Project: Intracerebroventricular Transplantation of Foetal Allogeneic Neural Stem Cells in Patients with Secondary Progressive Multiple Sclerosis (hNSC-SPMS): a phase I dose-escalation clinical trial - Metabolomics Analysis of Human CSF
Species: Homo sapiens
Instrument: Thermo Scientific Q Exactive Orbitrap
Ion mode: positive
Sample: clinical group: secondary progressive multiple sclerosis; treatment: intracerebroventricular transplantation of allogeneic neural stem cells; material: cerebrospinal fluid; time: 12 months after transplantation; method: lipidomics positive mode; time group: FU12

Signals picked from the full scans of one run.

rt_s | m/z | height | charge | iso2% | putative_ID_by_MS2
95 | 193.071 | 1.0e6 | - | - |
95 | 228.021 | 8.3e5 | 1 | - |
95 | 289.059 | 7.8e5 | - | - |
95 | 302.057 | 7.6e5 | 1 | - |
95 | 249.057 | 5.5e5 | - | - |
95 | 230.001 | 5.0e5 | - | - |
95 | 174.040 | 4.8e5 | - | - |
95 | 171.014 | 4.6e5 | - | - |
95 | 213.061 | 4.4e5 | - | - |
95 | 251.037 | 3.7e5 | - | - |
95 | 212.081 | 3.6e5 | - | - |
95 | 252.035 | 3.3e5 | - | - |
95 | 152.024 | 3.1e5 | - | - |
95 | 153.003 | 3.1e5 | - | - |
96 | 389.111 | 3.7e7 | 1 | 17 |
96 | 411.093 | 1.6e7 | 1 | 18 |
96 | 427.067 | 2.4e6 | 1 | - |
96 | 406.138 | 1.6e6 | 1 | 15 |
96 | 253.128 | 6.7e5 | - | - |
96 | 471.102 | 4.4e5 | 1 | 36 |
96 | 393.105 | 4.2e5 | - | - |
96 | 230.998 | 3.2e5 | - | - |
96 | 230.981 | 3.0e5 | - | - |
97 | 403.127 | 1.6e6 | 1 | 17 |
97 | 237.079 | 1.3e6 | - | - |
97 | 420.153 | 4.9e5 | 1 | 14 |
97 | 434.169 | 4.8e5 | - | - |
98 | 408.117 | 1.3e6 | 1 | 17 |
98 | 391.091 | 1.1e6 | 1 | 19 |
98 | 425.109 | 6.3e5 | - | - |
98 | 395.276 | 5.8e5 | 1 | - |
98 | 433.138 | 4.3e5 | 1 | 17 |
98 | 373.080 | 3.9e5 | - | - |
100 | 355.284 | 1.3e6 | 1 | - |
103 | 558.134 | 8.8e5 | - | - |
103 | 630.173 | 4.4e5 | 1 | 35 |
103 | 671.199 | 3.4e5 | 1 | 39 |
108 | 353.266 | 3.9e6 | 1 | - |
108 | 313.273 | 1.7e6 | 1 | - |
108 | 331.284 | 9.2e5 | - | - |
108 | 413.275 | 7.0e5 | - | - |
110 | 371.101 | 2.6e8 | 1 | 19 |
110 | 554.175 | 1.8e8 | 1 | 34 |
110 | 355.070 | 4.3e7 | 1 | 16 |
110 | 537.149 | 4.0e7 | 1 | 30 |
110 | 519.139 | 1.8e7 | 1 | 28 |
110 | 559.131 | 1.3e7 | 1 | 30 |
110 | 595.202 | 1.1e7 | 1 | 34 |
110 | 315.093 | 4.5e6 | 1 | 11 |
110 | 575.105 | 3.8e6 | 1 | 34 |
110 | 375.094 | 2.7e6 | 1 | - |
110 | 503.107 | 1.9e6 | 1 | 30 |
110 | 582.207 | 1.7e6 | 1 | - |
110 | 266.998 | 8.0e5 | 1 | - |
110 | 568.192 | 6.0e5 | 1 | - |
110 | 147.066 | 6.0e5 | - | - |
110 | 341.053 | 5.2e5 | 1 | - |
110 | 563.127 | 4.8e5 | 1 | - |
110 | 581.114 | 4.6e5 | 1 | - |
110 | 542.145 | 3.9e5 | - | - |
110 | 125.100 | 3.6e5 | - | - |
111 | 618.101 | 1.0e6 | 1 | 29 |
113 | 405.106 | 3.5e5 | - | - |
113 | 325.235 | 3.3e5 | - | - |
116 | 463.130 | 9.9e7 | 1 | 25 | C23H22F3N2O3S+
116 | 297.082 | 9.1e7 | 1 | 13 |
116 | 445.120 | 8.2e7 | 1 | 24 |
116 | 223.063 | 8.0e7 | 1 | 10 |
116 | 299.062 | 3.8e7 | - | - |
116 | 281.051 | 2.4e7 | - | - |
116 | 485.112 | 1.8e7 | 1 | 25 |
116 | 341.109 | 1.6e7 | 1 | 12 |
116 | 225.043 | 1.4e7 | 1 | 11 |
116 | 209.102 | 1.3e7 | 1 | 6 |
116 | 429.089 | 1.0e7 | 1 | 21 |
116 | 224.063 | 1.0e7 | 1 | 7 |
116 | 494.172 | 7.7e6 | 1 | 23 |
116 | 300.061 | 7.0e6 | 1 | 9 |
116 | 322.078 | 6.7e6 | - | - |
116 | 149.045 | 6.6e6 | 1 | 6 |
116 | 167.055 | 6.6e6 | 1 | 7 |
116 | 191.092 | 5.5e6 | 1 | 7 |
116 | 283.121 | 5.3e6 | - | - |
116 | 301.058 | 4.9e6 | - | - |
116 | 227.022 | 4.4e6 | 1 | 11 |
116 | 282.050 | 4.0e6 | - | - |
116 | 248.059 | 4.0e6 | - | - |
116 | 501.086 | 3.7e6 | 1 | 29 |
116 | 190.071 | 3.5e6 | 1 | 8 |
116 | 211.082 | 3.2e6 | - | - |
116 | 477.146 | 2.9e6 | 1 | 25 |
116 | 283.047 | 2.9e6 | - | - |
116 | 251.149 | 2.9e6 | 1 | 6 |
116 | 207.032 | 2.5e6 | 1 | 10 |
116 | 151.024 | 2.3e6 | 1 | 7 |
116 | 250.038 | 2.2e6 | - | - |
116 | 237.079 | 2.2e6 | - | - |
116 | 521.183 | 2.2e6 | 1 | 39 |
116 | 229.001 | 2.1e6 | - | - |
116 | 467.125 | 2.0e6 | 1 | - |
116 | 285.100 | 1.9e6 | - | - |
116 | 283.030 | 1.9e6 | - | - |
116 | 226.042 | 1.8e6 | 1 | 5 |
116 | 264.090 | 1.7e6 | - | - |
116 | 169.035 | 1.7e6 | 1 | 7 |
116 | 449.113 | 1.7e6 | 1 | - |
116 | 508.189 | 1.6e6 | 1 | 27 |
116 | 323.077 | 1.4e6 | - | - |
116 | 192.051 | 1.2e6 | - | - |
116 | 287.080 | 1.2e6 | - | - |
116 | 338.109 | 1.2e6 | 1 | 13 |
116 | 252.017 | 1.1e6 | - | - |
116 | 210.102 | 1.1e6 | 1 | - |
116 | 462.147 | 9.5e5 | - | - |
116 | 324.074 | 8.9e5 | 1 | - |
116 | 269.069 | 8.2e5 | - | - |
116 | 193.071 | 7.2e5 | - | - |
116 | 150.044 | 7.0e5 | - | - |
116 | 228.021 | 6.7e5 | - | - |
116 | 268.978 | 6.5e5 | - | - |
116 | 540.124 | 6.4e5 | 1 | 22 |
116 | 289.059 | 6.0e5 | - | - |
116 | 168.055 | 5.9e5 | - | - |
116 | 284.120 | 5.9e5 | - | - |
116 | 357.140 | 5.8e5 | 1 | 12 |
116 | 285.117 | 5.4e5 | - | - |
116 | 285.009 | 5.3e5 | - | - |
116 | 359.119 | 4.9e5 | - | - |
116 | 192.091 | 4.7e5 | - | - |
116 | 179.877 | 4.6e5 | - | - |
116 | 249.057 | 4.5e5 | - | - |
116 | 271.048 | 4.4e5 | - | - |
116 | 499.128 | 3.9e5 | 1 | - |
116 | 250.056 | 3.6e5 | - | - |
116 | 242.073 | 3.6e5 | - | - |
116 | 505.086 | 3.6e5 | - | - |
116 | 343.089 | 3.6e5 | - | - |
116 | 208.031 | 3.5e5 | - | - |
116 | 174.040 | 3.5e5 | - | - |
116 | 284.029 | 3.4e5 | - | - |
116 | 267.034 | 3.4e5 | - | - |
116 | 284.047 | 3.2e5 | - | - |
116 | 266.069 | 3.2e5 | - | - |
116 | 212.081 | 3.2e5 | - | - |
116 | 171.014 | 2.8e5 | - | - |
117 | 704.190 | 4.0e5 | - | - |
117 | 489.107 | 3.3e5 | - | - |
118 | 480.157 | 3.8e7 | 1 | 24 |
118 | 341.017 | 6.0e5 | 1 | 16 |
119 | 505.177 | 6.0e6 | 1 | 22 |
119 | 415.036 | 3.3e6 | 1 | 20 |
119 | 507.095 | 1.4e6 | 1 | 26 |
119 | 431.068 | 1.1e6 | 1 | 17 |
119 | 359.028 | 1.1e6 | - | - |
119 | 545.121 | 8.4e5 | 1 | 40 |
119 | 484.151 | 7.5e5 | - | - |
119 | 489.146 | 6.3e5 | 1 | 19 |
119 | 486.145 | 5.8e5 | - | - |
119 | 433.138 | 5.6e5 | 1 | - |
119 | 547.224 | 5.1e5 | - | - |
119 | 326.965 | 3.3e5 | - | - |
119 | 391.090 | 3.3e5 | - | - |
121 | 403.127 | 1.7e6 | 1 | 12 |
121 | 690.140 | 9.6e5 | 1 | 48 |
121 | 425.110 | 4.1e5 | 1 | - |
121 | 420.153 | 3.6e5 | - | - |
123 | 628.194 | 1.6e8 | 1 | 43 |
123 | 669.221 | 1.6e7 | 1 | 40 |
123 | 633.149 | 6.8e6 | 1 | 37 |
123 | 611.168 | 6.5e6 | 1 | 36 |
123 | 593.157 | 4.3e6 | 1 | 32 |
123 | 241.074 | 3.2e6 | - | - |
123 | 649.123 | 2.1e6 | 1 | 42 |
123 | 656.226 | 8.1e5 | - | - |
123 | 577.126 | 6.1e5 | 1 | 34 |
123 | 657.225 | 5.6e5 | 1 | - |
123 | 637.146 | 3.9e5 | - | - |
123 | 642.209 | 3.5e5 | - | - |
123 | 243.071 | 3.2e5 | - | - |
124 | 381.297 | 3.2e5 | - | - |
125 | 558.135 | 9.8e5 | - | - |
128 | 149.023 | 9.1e5 | 1 | - |
129 | 568.191 | 1.6e7 | 1 | 32 |
129 | 654.331 | 1.9e6 | 1 | 5 |
129 | 637.304 | 1.7e6 | 1 | 8 |
129 | 614.143 | 7.8e5 | 1 | 42 |
129 | 609.218 | 7.5e5 | - | - |
129 | 695.357 | 4.9e5 | 1 | 27 |
129 | 573.147 | 3.4e5 | 1 | - |
130 | 554.176 | 1.8e8 | 1 | 36 |
130 | 537.149 | 4.1e7 | 1 | 31 |
130 | 519.139 | 2.2e7 | 1 | 27 |
130 | 559.131 | 1.2e7 | 1 | 31 |
130 | 595.202 | 1.1e7 | 1 | 31 |
130 | 415.127 | 4.8e6 | 1 | 16 |
130 | 315.093 | 4.4e6 | - | - |
130 | 575.105 | 3.0e6 | 1 | 36 |
130 | 503.107 | 2.8e6 | 1 | 27 |
130 | 582.207 | 1.3e6 | 1 | 31 |
130 | 316.092 | 9.3e5 | - | - |
130 | 317.089 | 5.5e5 | 1 | - |
130 | 359.062 | 4.3e5 | 1 | - |
130 | 371.299 | 3.6e5 | 1 | - |
132 | 631.174 | 2.3e6 | - | - |
132 | 632.171 | 1.8e6 | 1 | 12 |
132 | 583.154 | 3.3e5 | 1 | 49 |
132 | 581.114 | 3.3e5 | 1 | 44 |
132 | 536.166 | 3.2e5 | - | - |
132 | 475.003 | 3.1e5 | 1 | - |
133 | 353.266 | 5.6e6 | 1 | 3 |
133 | 313.273 | 1.7e6 | 1 | - |
133 | 635.128 | 1.1e6 | 1 | 38 |
133 | 523.097 | 1.1e6 | 1 | 36 |
133 | 331.284 | 9.0e5 | 1 | - |
133 | 618.101 | 8.6e5 | 1 | 29 |
133 | 413.276 | 6.2e5 | 1 | 21 |
133 | 579.103 | 3.6e5 | 1 | - |
134 | 702.213 | 3.5e7 | 1 | 48 |
134 | 743.239 | 6.1e6 | 1 | 54 |
134 | 707.168 | 1.2e6 | 1 | 43 |
134 | 667.176 | 6.0e5 | - | - |
134 | 668.177 | 4.9e5 | - | - |
134 | 685.187 | 3.0e5 | - | - |
135 | 691.141 | 8.3e5 | - | - |
135 | 692.139 | 6.0e5 | 1 | - |
135 | 723.143 | 4.1e5 | - | - |
138 | 446.120 | 1.3e7 | - | - |
138 | 494.173 | 8.3e6 | 1 | 23 |
138 | 447.117 | 7.6e6 | - | - |
138 | 477.146 | 3.6e6 | 1 | 24 |
138 | 237.079 | 2.3e6 | - | - |
138 | 338.342 | 1.8e6 | 1 | - |
138 | 499.128 | 8.9e5 | 1 | 22 |
138 | 540.124 | 7.7e5 | 1 | 31 |
138 | 449.115 | 6.0e5 | - | - |
138 | 535.200 | 3.0e5 | 1 | - |
140 | 507.095 | 1.1e6 | 1 | 21 |
140 | 501.086 | 9.7e5 | 1 | 29 |
141 | 463.130 | 3.2e7 | 1 | 24 |
141 | 480.157 | 2.9e7 | 1 | 24 |
141 | 505.177 | 7.2e6 | 1 | 22 |
141 | 429.089 | 6.9e6 | 1 | 21 |
141 | 485.112 | 5.6e6 | 1 | 24 |
141 | 642.210 | 4.0e6 | 1 | 37 |
141 | 415.036 | 3.4e6 | 1 | 18 |
141 | 690.140 | 1.3e6 | - | - |
141 | 359.028 | 9.9e5 | 1 | 16 |
141 | 523.188 | 9.6e5 | 1 | 30 |
141 | 547.224 | 8.5e5 | 1 | 26 |
141 | 489.146 | 7.7e5 | 1 | 19 |
141 | 447.100 | 7.1e5 | 1 | - |
141 | 484.151 | 6.7e5 | 1 | 77 |
141 | 467.124 | 6.7e5 | 1 | - |
141 | 545.121 | 6.3e5 | - | - |
141 | 431.068 | 5.8e5 | - | - |
141 | 341.016 | 5.5e5 | 1 | 9 |
141 | 433.138 | 5.0e5 | 1 | 17 |
141 | 487.167 | 4.8e5 | 1 | - |
141 | 475.095 | 4.1e5 | 1 | - |
141 | 391.091 | 4.1e5 | 1 | - |
141 | 546.121 | 3.8e5 | - | - |
141 | 605.178 | 2.9e5 | 1 | 55 |
143 | 628.194 | 1.6e8 | 1 | 44 |
143 | 633.150 | 6.8e6 | 1 | 40 |
143 | 593.158 | 5.0e6 | 1 | 32 |
143 | 649.124 | 1.8e6 | 1 | 48 |
143 | 390.111 | 7.0e5 | - | - |
143 | 577.126 | 6.2e5 | 1 | 41 |
144 | 669.221 | 1.5e7 | 1 | 41 |
144 | 611.168 | 6.1e6 | 1 | 40 |
144 | 776.232 | 5.8e6 | 1 | 53 |
144 | 817.258 | 1.8e6 | 1 | 58 |
144 | 656.226 | 8.1e5 | 1 | 46 |
144 | 781.187 | 4.4e5 | 1 | - |
144 | 655.132 | 3.0e5 | 1 | 29 |
146 | 284.295 | 6.3e5 | 1 | - |
148 | 381.297 | 6.5e5 | 1 | - |
150 | 568.192 | 1.9e7 | 1 | 33 |
150 | 519.139 | 5.6e6 | 1 | 29 |
150 | 609.218 | 2.0e6 | 1 | 32 |
150 | 614.143 | 9.8e5 | 1 | 40 |
150 | 716.229 | 9.7e5 | 1 | 42 |
150 | 503.108 | 7.5e5 | - | - |
150 | 573.147 | 7.0e5 | 1 | 27 |
150 | 551.165 | 4.9e5 | 1 | 33 |
151 | 595.137 | 1.4e6 | 1 | 33 |
151 | 635.129 | 1.4e6 | 1 | 38 |
151 | 891.277 | 8.5e5 | - | - |
151 | 893.276 | 6.2e5 | - | - |
151 | 583.155 | 5.4e5 | 1 | 37 |
151 | 579.105 | 2.9e5 | 1 | 35 |
153 | 391.284 | 6.0e6 | 1 | 4 |
153 | 630.174 | 5.8e6 | 1 | 44 |
153 | 413.266 | 1.5e6 | 1 | - |
153 | 149.023 | 1.5e6 | 1 | - |
153 | 850.250 | 1.3e6 | 1 | - |
153 | 523.097 | 1.0e6 | 1 | 30 |
153 | 279.159 | 9.5e5 | 1 | - |
153 | 209.081 | 6.6e5 | 1 | - |
153 | 191.070 | 6.1e5 | 1 | - | C11H11O3+
153 | 449.337 | 4.2e5 | 1 | - |
153 | 167.034 | 4.1e5 | 1 | - |
153 | 478.389 | 3.7e5 | 1 | - |
153 | 613.146 | 3.4e5 | - | - |
153 | 655.194 | 3.2e5 | 1 | 37 |
154 | 702.213 | 3.9e7 | 1 | 52 |
154 | 743.239 | 9.8e6 | 1 | 50 |
154 | 707.168 | 1.5e6 | 1 | 48 |
154 | 667.176 | 9.1e5 | 1 | 42 |
154 | 723.142 | 5.4e5 | 1 | 57 |
154 | 685.186 | 4.3e5 | 1 | 45 |
154 | 371.315 | 4.3e5 | 1 | - |
155 | 690.140 | 8.2e5 | 1 | 51 |
159 | 924.269 | 4.5e5 | 1 | 66 |
159 | 965.296 | 4.1e5 | 1 | 80 |
159 | 688.160 | 3.1e5 | 1 | 27 |
160 | 642.210 | 5.5e6 | 1 | 42 |
160 | 338.342 | 2.4e6 | 1 | 3 |
160 | 683.237 | 1.5e6 | 1 | 42 |
162 | 776.232 | 7.4e6 | 1 | 58 |
162 | 817.258 | 4.0e6 | 1 | 60 |
162 | 781.188 | 3.6e5 | 1 | 50 |
167 | 762.180 | 8.0e5 | 1 | 56 |
169 | 850.251 | 1.8e6 | 1 | 65 |
169 | 891.277 | 1.7e6 | 1 | 67 |
169 | 716.229 | 9.9e5 | 1 | 48 |
169 | 757.256 | 5.2e5 | 1 | 52 |
176 | 965.297 | 5.5e5 | 1 | 77 |
176 | 924.270 | 4.8e5 | 1 | 75 |
184 | 203.113 | 1.5e6 | - | - |
184 | 244.139 | 7.7e5 | 1 | 15 |
184 | 263.171 | 6.7e5 | 1 | - |
184 | 200.060 | 5.4e5 | - | - |
188 | 345.125 | 3.1e5 | 1 | 27 |
192 | 219.091 | 4.0e5 | 1 | - |
192 | 663.454 | 3.2e5 | 1 | 10 |
218 | 399.178 | 3.1e5 | 1 | - |
228 | 376.212 | 1.7e6 | 1 | - | Bisphenol A (2,3-dihydroxypropyl) glycidyl ether, C21H26O5 [M+NH4]+
228 | 256.264 | 1.0e6 | 1 | - |
228 | 284.295 | 6.5e5 | - | - |
241 | 419.243 | 3.5e5 | - | - |
255 | 377.196 | 3.2e5 | - | - |
257 | 191.107 | 4.1e5 | - | - |
272 | 478.317 | 4.9e5 | - | - |
279 | 436.270 | 8.0e5 | 1 | 5 |
279 | 484.270 | 7.0e5 | - | - | C28H38NO6+
279 | 418.259 | 5.7e5 | - | - | C24H36NO5+
279 | 183.186 | 5.0e5 | 1 | - | C11H23N2+
280 | 358.201 | 1.6e6 | 1 | - |
280 | 209.117 | 1.4e6 | - | - | C12H17O3+
280 | 197.201 | 7.2e5 | - | - | C12H25N2+
280 | 466.259 | 3.5e5 | - | - | C28H36NO5+
283 | 394.223 | 2.1e6 | 1 | 3 | C21H28O6 [M+NH4]+
285 | 202.093 | 3.9e5 | - | - |
287 | 203.113 | 2.6e6 | 1 | 14 |
287 | 184.082 | 1.8e6 | 1 | 14 |
287 | 263.171 | 1.2e6 | 1 | 13 |
287 | 200.060 | 1.1e6 | 1 | - |
287 | 219.091 | 1.0e6 | 1 | 7 |
287 | 244.140 | 9.5e5 | 1 | 15 |
287 | 345.125 | 6.2e5 | 1 | 26 |
287 | 132.139 | 4.8e5 | 1 | - | C7H18NO+
287 | 260.117 | 4.7e5 | 1 | - |
287 | 361.102 | 4.0e5 | 1 | 12 |
287 | 279.148 | 3.5e5 | 1 | - |
287 | 199.999 | 3.1e5 | - | - |
287 | 221.124 | 3.0e5 | 1 | 15 |
287 | 177.044 | 2.9e5 | - | - |
287 | 219.030 | 2.9e5 | - | - |
288 | 199.002 | 7.3e5 | 1 | 38 |
288 | 218.033 | 3.5e5 | - | - |
288 | 139.988 | 3.4e5 | - | - |
288 | 159.019 | 3.2e5 | - | - |
